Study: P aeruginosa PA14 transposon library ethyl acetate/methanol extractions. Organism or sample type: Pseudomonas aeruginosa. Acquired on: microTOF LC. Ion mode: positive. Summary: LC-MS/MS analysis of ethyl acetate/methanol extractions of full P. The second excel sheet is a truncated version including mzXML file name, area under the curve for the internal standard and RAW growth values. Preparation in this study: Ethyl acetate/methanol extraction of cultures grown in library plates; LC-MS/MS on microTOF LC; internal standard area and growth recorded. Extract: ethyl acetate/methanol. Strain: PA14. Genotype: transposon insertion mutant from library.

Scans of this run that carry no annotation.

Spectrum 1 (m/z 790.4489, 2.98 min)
mz,intensity
531.294,9
530.302,12
408.197,10
384.235,13
383.233,100
286.178,44
261.130,20
245.133,12
233.136,14
230.162,9
229.157,65
155.085,21
136.079,13
120.083,9

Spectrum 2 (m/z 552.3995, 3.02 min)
mz,intensity
439.296,3
324.230,6
306.221,3
255.168,6
230.160,9
229.157,100
212.146,5
211.146,40
183.155,23
168.188,3
167.057,3
136.078,3
86.099,7
70.069,6

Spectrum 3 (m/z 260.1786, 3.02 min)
mz,intensity
198.097,9
188.073,16
184.076,8
176.074,18
175.065,100
173.085,19
172.079,12
162.060,42
160.079,8
159.072,43
147.074,10
146.060,19
136.076,7
130.068,14

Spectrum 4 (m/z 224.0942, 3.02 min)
mz,intensity
208.063,7
207.059,42
197.074,4
181.077,9
180.066,12
179.065,100
172.070,2
171.052,4
170.065,4
153.047,5
152.052,12
120.048,2

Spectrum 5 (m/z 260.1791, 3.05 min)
mz,intensity
258.149,9
189.077,11
188.073,44
186.089,11
185.084,10
176.069,10
175.066,100
162.056,10
160.077,12
159.069,31
158.060,24
147.072,24
146.061,20
142.066,8

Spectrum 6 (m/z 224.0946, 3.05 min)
mz,intensity
208.062,6
207.057,26
197.077,11
181.076,9
180.069,8
179.225,2
179.062,100
171.060,3
159.998,2
153.051,5
152.051,13
151.040,2
150.046,2
121.034,3

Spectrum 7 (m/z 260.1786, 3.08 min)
mz,intensity
258.159,9
200.987,8
189.077,13
188.068,18
187.070,9
186.093,25
177.066,11
176.074,44
175.067,100
172.077,19
162.057,15
159.070,51
147.072,24
146.062,23

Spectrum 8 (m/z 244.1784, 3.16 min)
mz,intensity
217.132,24
199.076,33
192.069,31
185.082,37
184.073,94
176.065,24
173.085,29
172.078,100
170.144,30
160.096,31
159.069,48
146.060,46
120.083,33
106.072,47

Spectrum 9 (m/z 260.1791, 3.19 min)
mz,intensity
198.099,10
189.080,11
188.075,19
186.090,34
176.067,11
175.066,100
174.059,18
172.079,23
162.063,9
160.077,8
159.068,47
158.061,8
147.075,18
146.063,20

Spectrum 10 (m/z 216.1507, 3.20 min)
mz,intensity
196.110,4
190.148,7
184.114,7
173.083,5
172.070,9
160.070,20
159.071,100
158.061,19
146.083,4
133.928,8
131.081,6
130.076,6
120.041,16

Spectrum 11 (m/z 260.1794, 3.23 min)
mz,intensity
258.145,8
188.072,35
186.093,30
176.070,12
175.065,100
174.062,9
173.083,13
172.082,10
162.057,20
160.073,7
159.070,41
158.060,16
147.072,27
146.065,30

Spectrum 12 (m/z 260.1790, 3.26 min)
mz,intensity
213.112,7
202.089,9
200.109,8
188.070,33
186.095,29
176.072,28
175.066,100
162.056,15
160.075,10
159.070,65
158.063,11
147.066,25
146.063,17
116.052,9

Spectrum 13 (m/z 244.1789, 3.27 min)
mz,intensity
242.151,31
212.110,14
198.100,14
192.078,14
186.135,13
185.093,14
184.079,32
175.068,13
172.082,27
160.080,29
159.066,100
146.060,15
131.081,16
92.060,13

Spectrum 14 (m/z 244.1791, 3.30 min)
mz,intensity
227.116,16
224.110,15
210.095,18
198.088,14
185.081,39
184.079,76
175.068,13
172.077,60
170.061,21
160.075,16
159.070,100
158.066,17
145.076,20
130.065,13

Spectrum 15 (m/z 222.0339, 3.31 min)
mz,intensity
207.056,27
197.068,4
181.082,7
180.071,3
179.064,100
171.060,6
152.052,10
96.936,3

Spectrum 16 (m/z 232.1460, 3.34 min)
mz,intensity
230.153,8
187.104,10
186.096,49
176.072,8
175.068,9
173.075,5
172.076,24
163.060,9
162.060,30
160.076,16
159.072,100
158.066,6
146.076,6
103.061,5

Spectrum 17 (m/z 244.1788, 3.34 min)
mz,intensity
242.158,21
214.109,10
186.083,15
185.096,10
184.077,31
174.058,11
173.079,18
172.075,25
162.053,12
160.079,12
159.073,100
158.067,15
146.068,16
116.066,9

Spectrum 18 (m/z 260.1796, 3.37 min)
mz,intensity
258.155,12
188.074,26
187.094,6
186.086,25
184.080,7
176.070,27
175.065,100
172.079,15
162.056,15
160.072,6
159.069,33
147.073,13
146.064,12
130.072,6

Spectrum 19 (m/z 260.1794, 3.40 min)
mz,intensity
189.079,17
188.075,35
186.087,13
184.080,6
176.073,15
175.064,100
174.059,9
172.078,23
162.056,14
160.073,11
159.070,55
158.062,13
147.070,27
146.062,34

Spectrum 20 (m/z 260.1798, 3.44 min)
mz,intensity
242.160,6
189.077,5
188.074,14
186.092,20
184.074,4
176.069,13
175.066,100
172.077,12
162.058,8
160.072,7
159.069,40
158.064,5
147.069,19
146.063,10

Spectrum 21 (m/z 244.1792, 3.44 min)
mz,intensity
242.153,50
227.125,14
213.120,11
212.107,15
206.107,16
186.063,20
184.079,100
176.064,14
175.064,24
173.086,16
172.081,51
168.096,12
160.075,11
159.075,82

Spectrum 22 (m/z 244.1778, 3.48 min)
mz,intensity
242.153,26
198.088,20
188.071,11
186.072,16
185.090,28
184.083,25
175.063,18
174.084,16
172.081,37
160.076,14
159.071,100
147.067,10
146.060,11
144.034,13

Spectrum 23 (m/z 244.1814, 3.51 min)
mz,intensity
242.159,60
226.099,10
200.066,8
187.102,9
186.086,22
185.087,13
184.077,22
176.073,8
175.060,8
174.057,8
172.079,56
160.071,23
159.070,100
158.060,12

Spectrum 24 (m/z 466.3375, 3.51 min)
mz,intensity
413.286,25
412.287,100
337.256,79
320.247,29
319.246,40
227.154,29
224.158,16
213.166,48
211.148,15
209.137,21
199.152,30
158.083,28
157.104,17
91.054,18

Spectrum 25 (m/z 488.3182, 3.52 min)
mz,intensity
474.267,35
472.505,35
470.272,54
452.302,35
414.273,34
413.262,100
412.286,39
392.253,34
338.248,48
260.169,82
257.955,35
205.056,31
203.153,61
171.102,27

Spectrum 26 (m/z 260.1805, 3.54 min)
mz,intensity
258.155,6
190.078,5
189.079,6
188.075,15
186.089,15
184.077,5
176.071,15
175.066,100
172.080,20
162.059,14
159.070,36
158.064,11
147.070,28
146.061,21

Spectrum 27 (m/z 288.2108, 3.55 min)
mz,intensity
286.184,42
271.198,13
270.188,100
218.100,10
198.095,16
186.100,12
185.090,14
184.079,28
173.087,17
172.080,40
162.056,16
160.078,16
159.071,39
130.061,21

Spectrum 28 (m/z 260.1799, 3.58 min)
mz,intensity
258.152,10
214.125,6
189.080,12
188.074,20
186.091,17
176.070,17
175.065,100
172.081,9
162.056,13
160.076,6
159.071,41
158.062,13
147.072,25
146.064,17

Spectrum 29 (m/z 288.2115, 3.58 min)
mz,intensity
286.182,56
271.191,25
270.187,100
200.081,19
188.068,21
186.062,15
185.087,26
184.078,22
183.074,23
176.070,15
175.068,63
162.062,20
160.072,27
159.073,31

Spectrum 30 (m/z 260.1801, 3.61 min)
mz,intensity
258.158,8
198.094,5
188.074,11
186.090,12
176.070,17
175.066,100
174.060,4
172.078,12
162.058,13
160.075,4
159.071,41
158.062,6
147.070,19
146.062,12

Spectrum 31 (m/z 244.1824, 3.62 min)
mz,intensity
242.156,29
186.086,14
185.086,26
184.079,37
175.062,12
174.057,11
173.088,18
172.079,42
162.060,9
160.077,19
159.071,100
146.064,5
130.062,6
120.048,5

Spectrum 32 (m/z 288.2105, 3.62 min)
mz,intensity
286.179,72
272.173,17
271.189,15
270.190,100
202.087,19
200.069,14
198.094,15
187.085,14
185.079,18
184.079,28
183.072,30
172.079,29
159.068,38
158.068,17

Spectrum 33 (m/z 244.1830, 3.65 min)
mz,intensity
242.158,27
186.085,20
185.087,17
184.080,14
176.058,3
175.066,13
173.083,15
172.077,35
160.079,11
159.071,100
158.059,6
131.073,4
130.071,7
92.060,3

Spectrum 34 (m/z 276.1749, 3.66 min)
mz,intensity
274.184,100
273.208,10
259.153,9
257.143,10
214.126,9
203.088,9
186.091,18
177.072,9
175.062,85
174.091,11
172.078,10
162.032,9
146.062,17
50.937,12

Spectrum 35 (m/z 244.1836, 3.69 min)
mz,intensity
242.160,23
199.096,3
198.098,8
188.088,3
185.082,17
184.078,19
175.062,4
173.080,7
172.079,27
160.075,10
159.072,100
158.065,8
145.045,4
120.052,3

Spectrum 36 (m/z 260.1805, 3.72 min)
mz,intensity
189.079,8
188.073,18
187.094,6
186.090,28
176.074,20
175.065,98
173.083,5
172.080,27
162.059,21
160.074,12
159.070,100
158.062,10
147.071,23
146.062,23

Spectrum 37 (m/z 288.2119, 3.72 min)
mz,intensity
286.181,47
271.193,33
270.188,100
199.105,9
198.093,15
186.086,11
184.077,15
176.073,19
175.065,24
172.079,23
160.082,12
159.073,66
146.060,11
145.058,8

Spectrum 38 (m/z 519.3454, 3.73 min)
mz,intensity
430.262,7
404.159,4
336.117,5
306.106,3
292.149,4
290.202,4
261.176,15
260.169,100
259.164,4
258.161,12
244.169,5
243.154,7
187.093,6
162.059,14

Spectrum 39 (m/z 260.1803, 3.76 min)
mz,intensity
188.075,15
187.097,7
186.093,42
176.070,18
175.065,74
173.084,7
172.077,24
162.058,22
160.076,10
159.071,100
158.063,12
147.070,19
146.062,16
130.071,9

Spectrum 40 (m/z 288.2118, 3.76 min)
mz,intensity
286.183,24
271.192,18
270.189,100
198.096,11
186.091,7
184.082,13
175.060,7
173.087,5
172.077,8
162.054,5
160.078,9
159.070,56
158.061,4
146.059,4

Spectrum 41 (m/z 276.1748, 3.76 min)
mz,intensity
274.186,100
260.161,7
258.152,8
230.936,7
203.088,7
202.090,19
188.077,8
186.091,10
176.067,25
175.064,53
174.081,9
172.079,20
159.071,7
146.061,19

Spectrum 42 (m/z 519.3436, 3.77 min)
mz,intensity
445.091,9
334.891,5
294.168,5
284.207,7
279.093,5
276.225,6
261.171,27
260.167,100
258.151,14
244.159,4
159.073,10
153.131,5
140.090,8
89.057,5

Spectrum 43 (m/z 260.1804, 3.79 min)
mz,intensity
258.155,10
198.095,20
188.072,22
186.092,37
184.079,14
176.070,16
175.066,88
172.079,28
162.057,21
160.075,10
159.071,100
158.064,15
147.071,21
146.063,15

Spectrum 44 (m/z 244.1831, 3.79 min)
mz,intensity
242.156,11
187.095,5
186.089,6
185.084,23
184.080,18
175.065,18
173.084,10
172.080,31
160.073,10
159.071,100
158.063,5
147.070,5
146.062,6
130.068,4

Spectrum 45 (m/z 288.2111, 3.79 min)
mz,intensity
286.185,100
270.186,24
226.128,16
198.093,50
189.082,13
188.073,14
185.089,20
184.080,36
183.069,18
176.068,20
175.065,70
173.083,15
159.069,56
158.064,23

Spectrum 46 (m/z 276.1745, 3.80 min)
mz,intensity
274.187,100
273.211,25
257.167,12
201.104,11
189.077,21
188.078,44
186.086,13
176.068,30
175.065,71
174.083,14
170.061,11
162.058,16
159.069,27
146.062,17

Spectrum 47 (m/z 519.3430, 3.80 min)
mz,intensity
415.944,4
374.123,4
349.107,3
286.177,4
262.170,5
261.169,12
260.167,100
259.159,8
258.153,38
246.145,4
224.110,4
174.066,4
172.078,5
162.055,4

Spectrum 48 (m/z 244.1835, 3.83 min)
mz,intensity
242.157,60
198.096,5
187.089,4
186.089,19
185.084,40
184.080,83
173.084,10
172.080,38
168.084,10
167.073,3
160.076,14
159.071,100
145.056,3
130.067,5

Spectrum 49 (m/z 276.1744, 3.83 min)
mz,intensity
274.187,100
273.202,17
258.150,5
202.090,20
192.078,5
191.063,9
188.073,7
187.072,6
175.064,48
174.061,10
159.071,17
148.078,5
147.063,8
146.062,23

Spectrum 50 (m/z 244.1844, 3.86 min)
mz,intensity
186.065,3
184.079,3
173.085,6
172.078,27
160.074,11
159.071,100
158.063,4

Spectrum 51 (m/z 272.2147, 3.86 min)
mz,intensity
270.190,100
198.095,5
188.073,4
186.094,8
185.086,28
184.079,53
175.064,8
173.082,5
172.081,21
170.062,3
168.083,6
160.077,7
159.071,75
158.064,5

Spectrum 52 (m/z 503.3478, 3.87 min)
mz,intensity
412.117,2
266.876,2
261.170,9
260.166,32
247.216,3
246.168,4
245.176,14
244.173,100
195.138,3
175.060,4
162.052,4
159.064,3
153.131,7
135.125,4

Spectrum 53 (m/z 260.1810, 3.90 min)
mz,intensity
189.080,7
188.074,20
186.093,24
176.070,12
175.066,100
172.078,15
162.057,13
160.073,4
159.070,51
158.063,6
147.071,24
146.063,13
144.048,5
130.068,7

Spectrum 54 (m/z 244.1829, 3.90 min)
mz,intensity
242.153,11
236.118,5
200.125,4
186.063,13
185.081,6
184.078,8
175.067,6
173.086,8
172.079,19
161.072,4
160.074,12
159.069,100
158.066,6
117.063,5

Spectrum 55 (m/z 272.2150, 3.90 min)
mz,intensity
270.189,100
198.094,10
187.098,4
186.089,17
185.083,35
184.078,57
175.066,18
173.084,9
172.077,35
168.085,7
160.073,4
159.070,86
158.058,4
146.061,3

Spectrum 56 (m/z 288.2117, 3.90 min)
mz,intensity
286.183,100
199.100,11
198.094,25
188.071,17
186.085,25
184.081,44
183.069,26
175.065,68
172.082,16
162.057,15
160.073,18
159.071,45
158.064,21
146.066,14

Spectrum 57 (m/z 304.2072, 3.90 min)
mz,intensity
302.178,5
287.190,19
286.182,100
213.123,4
199.101,6
198.091,8
188.073,11
185.088,6
184.079,17
175.064,12
172.078,5
160.068,4
159.069,15
158.065,6

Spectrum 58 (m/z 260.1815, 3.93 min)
mz,intensity
188.075,11
186.095,29
176.072,8
175.067,61
173.084,8
172.080,27
162.058,19
160.075,10
159.071,100
158.064,11
147.071,10
146.064,7
144.049,7
130.069,5

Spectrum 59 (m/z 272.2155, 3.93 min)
mz,intensity
270.187,100
199.106,5
198.092,5
186.093,20
185.084,51
184.079,73
175.063,11
174.091,5
173.084,14
172.080,38
162.059,4
160.076,13
159.071,94
158.064,6

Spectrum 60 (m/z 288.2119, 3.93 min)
mz,intensity
286.183,58
226.127,8
199.096,16
198.095,22
188.074,20
186.093,18
184.080,20
176.070,19
175.064,43
172.077,23
162.058,26
160.074,15
159.069,100
146.062,14

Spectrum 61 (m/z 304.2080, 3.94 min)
mz,intensity
302.173,12
288.196,5
287.183,19
286.183,100
284.211,5
198.102,5
189.077,9
175.069,45
174.062,17
172.070,5
162.055,9
160.078,8
159.070,8
146.064,12

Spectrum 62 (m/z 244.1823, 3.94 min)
mz,intensity
199.066,7
186.093,9
185.078,12
184.083,12
175.064,12
173.085,9
172.073,28
160.078,13
159.070,100
120.062,9

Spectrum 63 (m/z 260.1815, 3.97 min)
mz,intensity
188.075,14
187.097,5
186.094,35
176.071,12
175.067,75
173.084,6
172.078,27
162.057,18
160.075,9
159.071,100
158.064,9
147.071,15
146.063,11
130.068,5

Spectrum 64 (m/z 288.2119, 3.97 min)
mz,intensity
286.186,100
201.078,23
198.093,44
188.070,22
186.072,34
184.076,22
176.071,22
175.068,87
172.076,27
162.057,29
160.079,18
159.070,68
147.072,24
146.061,18

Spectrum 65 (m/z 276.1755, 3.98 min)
mz,intensity
274.184,75
273.203,16
216.107,7
202.088,19
189.085,7
188.074,22
176.065,30
175.065,100
174.074,11
160.072,6
147.067,5
146.061,9
120.087,5
98.980,5

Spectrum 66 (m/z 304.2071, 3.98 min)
mz,intensity
302.179,21
287.185,43
286.185,100
267.167,11
258.149,10
219.137,10
215.088,10
201.089,17
200.080,14
186.059,36
176.075,21
175.066,27
159.072,29
147.067,10

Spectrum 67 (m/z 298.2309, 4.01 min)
mz,intensity
296.201,29
233.160,12
228.097,16
212.117,15
188.071,48
186.100,11
184.071,19
183.077,16
174.065,11
172.080,100
160.073,22
159.071,92
145.053,14
102.092,11

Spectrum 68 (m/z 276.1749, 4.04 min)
mz,intensity
274.186,100
273.206,20
202.086,9
188.075,21
176.068,14
175.066,98
174.058,14
173.089,6
162.058,19
160.070,12
159.069,21
158.067,8
147.068,8
146.064,7

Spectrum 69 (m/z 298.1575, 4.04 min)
mz,intensity
296.204,50
216.109,14
212.108,12
200.082,17
186.091,28
184.076,23
175.063,12
173.088,18
172.081,65
170.943,12
160.099,12
159.070,100
144.079,14
123.119,12

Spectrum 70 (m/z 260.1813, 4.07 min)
mz,intensity
202.091,2
189.079,3
188.075,15
186.060,3
176.071,11
175.067,100
147.071,18
146.064,11

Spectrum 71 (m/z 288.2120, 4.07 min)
mz,intensity
286.185,89
202.090,18
198.092,33
188.075,24
185.084,22
184.080,38
183.072,17
176.071,16
175.064,64
172.079,18
162.059,39
159.071,100
158.064,23
146.063,21

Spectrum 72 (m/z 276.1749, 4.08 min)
mz,intensity
274.185,100
273.204,9
202.091,8
189.082,5
188.073,9
186.094,7
176.069,7
175.065,42
173.085,7
172.077,9
162.064,6
160.067,6
159.069,10
147.070,7

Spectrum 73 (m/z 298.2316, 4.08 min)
mz,intensity
296.212,30
280.233,14
271.121,17
211.106,13
210.107,13
198.096,14
189.068,17
185.084,29
184.079,33
173.091,48
172.153,16
172.077,100
160.078,32
159.070,78

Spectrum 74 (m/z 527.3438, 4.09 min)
mz,intensity
520.310,4
385.289,4
381.265,3
272.200,22
271.189,15
270.188,100
268.174,5
261.158,3
260.168,15
258.193,5
211.143,4
185.088,3
169.048,3
159.066,6

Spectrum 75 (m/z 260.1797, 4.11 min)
mz,intensity
189.080,4
188.074,14
176.071,13
175.067,100
147.072,20
146.064,9

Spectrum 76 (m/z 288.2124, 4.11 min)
mz,intensity
286.183,87
199.100,13
198.093,28
188.074,23
184.080,15
183.071,12
176.068,13
175.064,45
174.056,12
172.080,26
162.060,41
159.072,100
158.064,22
147.072,12

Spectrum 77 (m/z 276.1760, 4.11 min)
mz,intensity
274.184,100
273.209,10
214.126,8
202.091,21
189.079,12
188.074,18
186.096,8
176.068,10
175.065,56
173.077,7
160.078,9
159.069,19
147.065,8
146.062,12

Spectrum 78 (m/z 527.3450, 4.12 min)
mz,intensity
382.291,4
357.193,10
272.202,26
271.192,12
271.005,4
270.189,100
268.179,4
260.164,16
258.196,6
256.186,4
212.130,6
211.135,5
184.070,5
155.117,4

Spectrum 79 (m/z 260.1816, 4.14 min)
mz,intensity
258.182,4
189.080,5
188.074,13
186.061,4
176.071,11
175.067,100
159.071,3
147.072,17
146.064,10
130.066,2

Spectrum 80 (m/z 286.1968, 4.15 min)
mz,intensity
199.096,9
198.094,31
188.074,22
186.083,22
185.082,10
184.078,53
183.071,27
176.074,15
175.065,52
172.078,32
162.057,15
159.071,100
158.063,19
147.068,13

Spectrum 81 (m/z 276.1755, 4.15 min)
mz,intensity
274.187,100
273.208,11
202.088,8
189.082,5
188.072,13
178.048,5
176.067,16
175.066,73
172.079,6
161.081,3
160.075,4
159.072,24
147.071,14
146.065,6

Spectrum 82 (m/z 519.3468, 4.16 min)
mz,intensity
481.274,2
481.092,3
397.763,3
323.086,3
286.176,3
261.170,29
260.167,100
259.198,3
258.185,25
256.170,3
248.059,3
187.057,4
178.211,2
175.220,3

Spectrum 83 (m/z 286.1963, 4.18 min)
mz,intensity
201.082,18
200.074,20
199.098,15
198.093,59
188.076,19
184.078,52
183.072,15
175.067,50
174.057,14
172.077,40
162.056,31
160.076,23
159.070,100
158.064,15

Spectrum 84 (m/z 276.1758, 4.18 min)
mz,intensity
274.185,100
273.208,6
202.088,15
189.079,9
188.075,17
186.095,4
176.069,10
175.066,90
174.061,5
172.076,5
160.073,4
159.070,9
147.071,8
146.064,10

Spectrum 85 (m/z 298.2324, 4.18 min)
mz,intensity
296.205,16
273.055,6
256.115,7
244.079,7
228.159,8
216.099,6
201.077,6
198.087,14
176.073,9
175.073,6
173.083,13
172.080,100
159.071,91
146.060,7

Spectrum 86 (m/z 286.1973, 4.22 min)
mz,intensity
284.203,20
212.110,20
198.094,82
188.071,23
186.064,42
185.085,22
184.078,99
183.072,29
176.071,25
175.065,55
172.079,38
162.057,32
159.071,100
158.063,31

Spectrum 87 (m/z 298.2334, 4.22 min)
mz,intensity
296.200,43
289.854,8
212.113,24
186.084,11
185.092,14
184.079,27
173.086,34
172.080,85
162.060,9
160.078,12
159.070,100
158.065,14
126.057,8
81.076,10

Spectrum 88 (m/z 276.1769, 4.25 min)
mz,intensity
274.185,100
273.206,19
202.092,7
188.071,9
186.094,12
176.069,5
175.066,47
173.082,6
172.078,13
162.058,15
160.075,8
159.072,35
147.071,11
146.067,3

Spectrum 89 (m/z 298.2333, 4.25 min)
mz,intensity
296.205,36
216.106,14
200.115,9
191.036,7
184.079,24
182.089,10
174.057,7
173.083,29
172.079,100
168.079,7
160.080,21
159.068,54
158.062,15
132.038,9

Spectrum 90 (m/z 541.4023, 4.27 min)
mz,intensity
455.409,2
451.500,2
286.187,3
284.194,2
274.183,3
273.210,4
272.202,56
271.192,14
270.188,100
232.935,2

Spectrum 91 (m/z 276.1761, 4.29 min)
mz,intensity
274.189,100
273.209,34
202.090,3
189.084,3
188.075,9
176.070,6
175.065,57
174.081,8
173.084,10
160.079,11
159.072,13
147.073,14
146.062,9
133.051,3
